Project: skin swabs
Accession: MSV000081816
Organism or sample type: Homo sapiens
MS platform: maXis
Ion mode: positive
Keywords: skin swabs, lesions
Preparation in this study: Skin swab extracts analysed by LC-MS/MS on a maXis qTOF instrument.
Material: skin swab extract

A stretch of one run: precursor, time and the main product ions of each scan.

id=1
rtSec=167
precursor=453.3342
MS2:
m/z 114.091 (I 15) m/z 200.138 (I 8) m/z 208.180 (I 8) m/z 209.163 (I 42) m/z 210.165 (I 9) m/z 226.188 (I 21)
m/z 227.177 (I 26) m/z 228.158 (I 20) m/z 235.143 (I 8) m/z 267.164 (I 7) m/z 273.174 (I 7) m/z 322.244 (I 42)
m/z 339.275 (I 12) m/z 340.257 (I 8) m/z 424.241 (I 7) m/z 435.332 (I 100) m/z 436.334 (I 16) m/z 451.250 (I 53)
$$$$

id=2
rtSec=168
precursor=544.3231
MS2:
m/z 177.109 (I 14) m/z 189.082 (I 11) m/z 218.136 (I 29) m/z 231.120 (I 11) m/z 262.164 (I 39) m/z 263.165 (I 21)
m/z 284.120 (I 18) m/z 292.174 (I 11) m/z 306.190 (I 85) m/z 307.191 (I 18) m/z 350.215 (I 100) m/z 394.253 (I 51)
m/z 502.317 (I 18) m/z 503.311 (I 25) m/z 530.322 (I 24) m/z 541.264 (I 28) m/z 541.292 (I 30) m/z 542.269 (I 45)
$$$$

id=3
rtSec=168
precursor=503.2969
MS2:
m/z 89.058 (I 55) m/z 131.067 (I 6) m/z 133.085 (I 100) m/z 134.086 (I 10) m/z 177.111 (I 67) m/z 178.115 (I 13)
m/z 221.138 (I 26) m/z 222.140 (I 10) m/z 239.147 (I 5) m/z 265.168 (I 17) m/z 283.173 (I 8) m/z 309.191 (I 18)
m/z 327.196 (I 8) m/z 353.222 (I 12) m/z 371.230 (I 7) m/z 415.275 (I 14) m/z 441.271 (I 5) m/z 459.275 (I 18)
$$$$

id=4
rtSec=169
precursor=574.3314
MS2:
m/z 83.048 (I 13) m/z 160.095 (I 19) m/z 183.067 (I 13) m/z 188.074 (I 16) m/z 203.147 (I 16) m/z 204.121 (I 54)
m/z 248.147 (I 35) m/z 282.086 (I 13) m/z 292.171 (I 79) m/z 294.175 (I 14) m/z 336.201 (I 56) m/z 352.227 (I 17)
m/z 380.228 (I 100) m/z 389.216 (I 15) m/z 424.243 (I 20) m/z 426.251 (I 13) m/z 546.354 (I 16) m/z 569.524 (I 13)
$$$$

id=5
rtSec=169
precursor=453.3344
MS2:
m/z 86.092 (I 51) m/z 110.072 (I 44) m/z 120.078 (I 67) m/z 157.133 (I 40) m/z 180.039 (I 38) m/z 182.078 (I 44)
m/z 201.029 (I 53) m/z 201.121 (I 37) m/z 322.242 (I 87) m/z 323.248 (I 45) m/z 323.686 (I 49) m/z 357.237 (I 40)
m/z 389.825 (I 47) m/z 391.143 (I 46) m/z 435.246 (I 34) m/z 435.331 (I 100) m/z 451.235 (I 50) m/z 451.284 (I 49)
$$$$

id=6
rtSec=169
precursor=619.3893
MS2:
m/z 106.050 (I 14) m/z 161.099 (I 10) m/z 232.129 (I 11) m/z 248.152 (I 23) m/z 292.175 (I 25) m/z 331.951 (I 15)
m/z 336.198 (I 24) m/z 353.058 (I 10) m/z 366.220 (I 12) m/z 424.245 (I 16) m/z 540.002 (I 11) m/z 546.333 (I 10)
m/z 565.241 (I 12) m/z 574.341 (I 100) m/z 575.340 (I 28) m/z 587.803 (I 10) m/z 604.352 (I 28) m/z 605.355 (I 17)
$$$$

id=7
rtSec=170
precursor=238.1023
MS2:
m/z 120.079 (I 46) m/z 121.083 (I 5) m/z 166.085 (I 18) m/z 167.093 (I 2) m/z 192.101 (I 100) m/z 193.103 (I 12)
m/z 194.105 (I 2) m/z 220.095 (I 6) m/z 238.106 (I 47)
$$$$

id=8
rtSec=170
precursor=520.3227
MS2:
m/z 95.072 (I 8) m/z 106.050 (I 8) m/z 133.086 (I 52) m/z 177.107 (I 16) m/z 193.121 (I 6) m/z 243.138 (I 9)
m/z 251.116 (I 7) m/z 282.066 (I 12) m/z 285.124 (I 9) m/z 293.111 (I 7) m/z 403.208 (I 8) m/z 503.303 (I 59)
m/z 504.306 (I 30) m/z 517.293 (I 19) m/z 518.214 (I 7) m/z 518.281 (I 14) m/z 518.325 (I 7) m/z 520.330 (I 100)
$$$$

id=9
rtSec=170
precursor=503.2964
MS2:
m/z 102.066 (I 46) m/z 116.067 (I 44) m/z 176.037 (I 44) m/z 177.110 (I 82) m/z 210.106 (I 54) m/z 243.142 (I 54)
m/z 263.134 (I 49) m/z 265.106 (I 100) m/z 265.162 (I 74) m/z 266.137 (I 49) m/z 308.181 (I 46) m/z 308.217 (I 44)
m/z 327.207 (I 58) m/z 353.217 (I 48) m/z 362.128 (I 47) m/z 370.233 (I 49) m/z 385.674 (I 46) m/z 501.783 (I 50)
$$$$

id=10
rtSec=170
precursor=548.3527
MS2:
m/z 133.094 (I 67) m/z 157.130 (I 55) m/z 191.094 (I 65) m/z 231.077 (I 85) m/z 252.151 (I 56) m/z 309.139 (I 88)
m/z 313.159 (I 100) m/z 350.111 (I 90) m/z 366.144 (I 59) m/z 412.145 (I 54) m/z 428.256 (I 50) m/z 503.291 (I 92)
m/z 504.309 (I 52) m/z 527.025 (I 55) m/z 530.305 (I 72) m/z 530.390 (I 80) m/z 539.281 (I 54) m/z 546.308 (I 72)
$$$$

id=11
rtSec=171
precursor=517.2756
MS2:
m/z 86.096 (I 16) m/z 103.040 (I 29) m/z 131.066 (I 24) m/z 177.114 (I 24) m/z 210.046 (I 24) m/z 232.148 (I 18)
m/z 260.089 (I 33) m/z 262.107 (I 16) m/z 264.106 (I 17) m/z 277.071 (I 30) m/z 279.131 (I 31) m/z 282.072 (I 59)
m/z 288.132 (I 22) m/z 339.205 (I 17) m/z 407.777 (I 19) m/z 479.774 (I 20) m/z 503.302 (I 100) m/z 517.278 (I 65)
$$$$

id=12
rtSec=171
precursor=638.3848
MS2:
m/z 87.040 (I 5) m/z 89.057 (I 6) m/z 133.086 (I 9) m/z 165.112 (I 5) m/z 177.110 (I 22) m/z 178.118 (I 7)
m/z 213.163 (I 5) m/z 292.175 (I 7) m/z 295.185 (I 5) m/z 306.185 (I 5) m/z 530.313 (I 6) m/z 576.253 (I 5)
m/z 618.373 (I 8) m/z 619.349 (I 6) m/z 621.368 (I 62) m/z 622.368 (I 21) m/z 623.439 (I 5) m/z 638.393 (I 100)
$$$$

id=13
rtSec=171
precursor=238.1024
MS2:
m/z 120.080 (I 31) m/z 121.085 (I 4) m/z 166.085 (I 18) m/z 192.101 (I 100) m/z 193.104 (I 11) m/z 220.097 (I 7)
m/z 221.100 (I 1)
$$$$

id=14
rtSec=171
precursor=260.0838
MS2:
m/z 113.019 (I 39) m/z 124.081 (I 32) m/z 142.059 (I 100) m/z 147.112 (I 36) m/z 183.046 (I 39) m/z 195.957 (I 38)
m/z 200.123 (I 39) m/z 215.025 (I 44) m/z 216.076 (I 42) m/z 218.936 (I 40) m/z 258.243 (I 39)
$$$$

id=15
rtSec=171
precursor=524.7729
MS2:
m/z 101.068 (I 22) m/z 136.072 (I 29) m/z 160.993 (I 19) m/z 171.148 (I 100) m/z 172.155 (I 25) m/z 199.143 (I 63)
m/z 212.103 (I 20) m/z 238.107 (I 25) m/z 256.147 (I 32) m/z 284.138 (I 56) m/z 308.168 (I 18) m/z 326.150 (I 18)
m/z 344.178 (I 51) m/z 362.196 (I 30) m/z 404.212 (I 19) m/z 425.712 (I 94) m/z 507.246 (I 24) m/z 524.776 (I 54)
$$$$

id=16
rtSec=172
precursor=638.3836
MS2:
m/z 133.084 (I 22) m/z 160.096 (I 11) m/z 177.108 (I 16) m/z 204.124 (I 25) m/z 248.148 (I 13) m/z 292.173 (I 13)
m/z 336.196 (I 23) m/z 425.258 (I 9) m/z 512.305 (I 8) m/z 567.509 (I 8) m/z 569.306 (I 11) m/z 590.385 (I 8)
m/z 618.367 (I 100) m/z 619.374 (I 49) m/z 620.374 (I 19) m/z 621.367 (I 32) m/z 622.378 (I 14) m/z 635.840 (I 9)
$$$$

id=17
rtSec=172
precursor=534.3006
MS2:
m/z 121.078 (I 49) m/z 133.058 (I 48) m/z 192.090 (I 67) m/z 214.087 (I 48) m/z 293.145 (I 54) m/z 297.132 (I 50)
m/z 320.209 (I 48) m/z 326.163 (I 58) m/z 391.162 (I 58) m/z 408.255 (I 69) m/z 452.277 (I 53) m/z 514.315 (I 50)
m/z 516.227 (I 50) m/z 517.273 (I 54) m/z 526.275 (I 52) m/z 529.238 (I 64) m/z 531.688 (I 64) m/z 532.331 (I 100)
$$$$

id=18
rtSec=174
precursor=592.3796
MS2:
m/z 93.071 (I 3) m/z 133.085 (I 6) m/z 134.093 (I 3) m/z 177.111 (I 6) m/z 206.135 (I 2) m/z 213.084 (I 3)
m/z 229.120 (I 2) m/z 311.193 (I 3) m/z 352.263 (I 3) m/z 412.169 (I 3) m/z 431.160 (I 2) m/z 528.133 (I 2)
m/z 547.331 (I 12) m/z 554.134 (I 3) m/z 574.345 (I 3) m/z 576.304 (I 3) m/z 590.323 (I 3) m/z 592.388 (I 100)
$$$$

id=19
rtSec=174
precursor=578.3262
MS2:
m/z 89.058 (I 37) m/z 103.036 (I 50) m/z 131.069 (I 18) m/z 163.093 (I 20) m/z 177.110 (I 23) m/z 191.090 (I 26)
m/z 309.200 (I 15) m/z 357.178 (I 13) m/z 473.256 (I 13) m/z 515.308 (I 12) m/z 532.301 (I 12) m/z 543.320 (I 12)
m/z 558.228 (I 12) m/z 561.313 (I 100) m/z 562.303 (I 13) m/z 576.253 (I 17) m/z 576.318 (I 13) m/z 576.356 (I 12)
$$$$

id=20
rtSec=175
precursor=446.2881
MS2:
m/z 103.071 (I 30) m/z 132.099 (I 31) m/z 176.106 (I 30) m/z 190.023 (I 33) m/z 213.153 (I 29) m/z 229.149 (I 36)
m/z 230.055 (I 31) m/z 233.145 (I 66) m/z 244.142 (I 32) m/z 256.009 (I 30) m/z 287.055 (I 30) m/z 318.656 (I 36)
m/z 391.910 (I 53) m/z 395.243 (I 32) m/z 399.262 (I 45) m/z 429.267 (I 100) m/z 441.886 (I 32) m/z 444.290 (I 33)
$$$$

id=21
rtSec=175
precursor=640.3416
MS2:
m/z 133.084 (I 81) m/z 281.175 (I 73) m/z 297.141 (I 71) m/z 319.108 (I 63) m/z 347.113 (I 86) m/z 353.204 (I 66)
m/z 396.730 (I 64) m/z 449.225 (I 65) m/z 471.241 (I 94) m/z 525.136 (I 75) m/z 528.772 (I 71) m/z 546.981 (I 82)
m/z 568.326 (I 100) m/z 576.272 (I 71) m/z 580.988 (I 65) m/z 620.364 (I 79) m/z 638.314 (I 83) m/z 638.386 (I 86)
$$$$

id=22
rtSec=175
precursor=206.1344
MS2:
m/z 76.079 (I 90) m/z 102.053 (I 88) m/z 149.094 (I 57) m/z 170.114 (I 38) m/z 188.126 (I 100)
$$$$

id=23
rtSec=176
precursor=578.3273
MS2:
m/z 87.098 (I 17) m/z 97.064 (I 14) m/z 133.084 (I 28) m/z 147.065 (I 14) m/z 173.082 (I 15) m/z 177.111 (I 20)
m/z 219.119 (I 14) m/z 222.109 (I 15) m/z 235.118 (I 21) m/z 283.161 (I 16) m/z 375.097 (I 15) m/z 416.137 (I 14)
m/z 455.210 (I 16) m/z 561.312 (I 100) m/z 562.310 (I 24) m/z 573.817 (I 15) m/z 575.813 (I 18) m/z 576.338 (I 19)
$$$$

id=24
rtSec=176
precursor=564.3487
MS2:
m/z 103.037 (I 24) m/z 130.102 (I 17) m/z 177.111 (I 28) m/z 229.067 (I 17) m/z 247.137 (I 18) m/z 266.176 (I 17)
m/z 301.096 (I 20) m/z 309.194 (I 17) m/z 328.130 (I 26) m/z 370.145 (I 17) m/z 471.084 (I 21) m/z 503.541 (I 20)
m/z 505.147 (I 19) m/z 547.335 (I 52) m/z 561.302 (I 17) m/z 562.342 (I 26) m/z 562.376 (I 33) m/z 564.353 (I 100)
$$$$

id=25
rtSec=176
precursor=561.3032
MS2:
m/z 158.090 (I 37) m/z 166.101 (I 39) m/z 174.104 (I 44) m/z 215.144 (I 35) m/z 279.146 (I 88) m/z 313.163 (I 36)
m/z 325.210 (I 57) m/z 347.159 (I 38) m/z 356.159 (I 38) m/z 360.209 (I 59) m/z 363.701 (I 36) m/z 372.106 (I 45)
m/z 395.224 (I 36) m/z 463.678 (I 39) m/z 485.256 (I 41) m/z 541.190 (I 41) m/z 547.336 (I 100) m/z 554.541 (I 41)
$$$$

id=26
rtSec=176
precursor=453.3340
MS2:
m/z 88.035 (I 93) m/z 147.062 (I 74) m/z 175.099 (I 100) m/z 182.071 (I 93) m/z 191.077 (I 71) m/z 209.165 (I 65)
m/z 210.151 (I 81) m/z 230.145 (I 69) m/z 232.117 (I 85) m/z 247.100 (I 61) m/z 282.202 (I 77) m/z 296.130 (I 87)
m/z 307.136 (I 63) m/z 329.181 (I 83) m/z 346.050 (I 77) m/z 374.101 (I 65) m/z 403.214 (I 73) m/z 441.212 (I 84)
$$$$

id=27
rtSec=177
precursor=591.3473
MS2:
m/z 89.058 (I 24) m/z 133.084 (I 100) m/z 134.087 (I 10) m/z 175.095 (I 10) m/z 177.112 (I 82) m/z 221.137 (I 30)
m/z 265.163 (I 22) m/z 309.189 (I 18) m/z 353.217 (I 14) m/z 371.219 (I 7) m/z 397.238 (I 7) m/z 441.274 (I 14)
m/z 459.274 (I 7) m/z 485.292 (I 7) m/z 503.303 (I 9) m/z 529.338 (I 6) m/z 547.332 (I 19) m/z 548.332 (I 7)
$$$$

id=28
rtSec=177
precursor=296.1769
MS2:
m/z 89.059 (I 50) m/z 102.065 (I 44) m/z 107.068 (I 27) m/z 124.084 (I 20) m/z 133.082 (I 70) m/z 155.098 (I 45)
m/z 161.058 (I 31) m/z 177.110 (I 100) m/z 178.110 (I 21) m/z 179.128 (I 23) m/z 199.127 (I 24) m/z 221.141 (I 48)
m/z 239.250 (I 19) m/z 258.096 (I 18) m/z 265.165 (I 20) m/z 273.959 (I 23) m/z 274.172 (I 28) m/z 277.117 (I 36)
$$$$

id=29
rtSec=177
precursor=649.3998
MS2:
m/z 130.107 (I 17) m/z 179.102 (I 16) m/z 219.093 (I 17) m/z 243.126 (I 17) m/z 262.161 (I 20) m/z 263.179 (I 22)
m/z 306.182 (I 22) m/z 307.191 (I 19) m/z 350.220 (I 89) m/z 394.243 (I 33) m/z 395.238 (I 20) m/z 438.271 (I 32)
m/z 439.271 (I 23) m/z 448.189 (I 25) m/z 591.382 (I 26) m/z 632.392 (I 100) m/z 633.385 (I 31) m/z 638.292 (I 20)
$$$$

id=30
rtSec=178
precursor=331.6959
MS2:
m/z 86.094 (I 100) m/z 139.092 (I 58) m/z 151.075 (I 59) m/z 177.124 (I 64) m/z 182.047 (I 73) m/z 199.094 (I 53)
m/z 204.124 (I 61) m/z 205.013 (I 50) m/z 206.138 (I 53) m/z 235.171 (I 54) m/z 257.106 (I 69) m/z 274.168 (I 66)
m/z 277.122 (I 59) m/z 285.135 (I 66) m/z 292.060 (I 58) m/z 292.197 (I 81) m/z 312.177 (I 78) m/z 313.163 (I 54)
$$$$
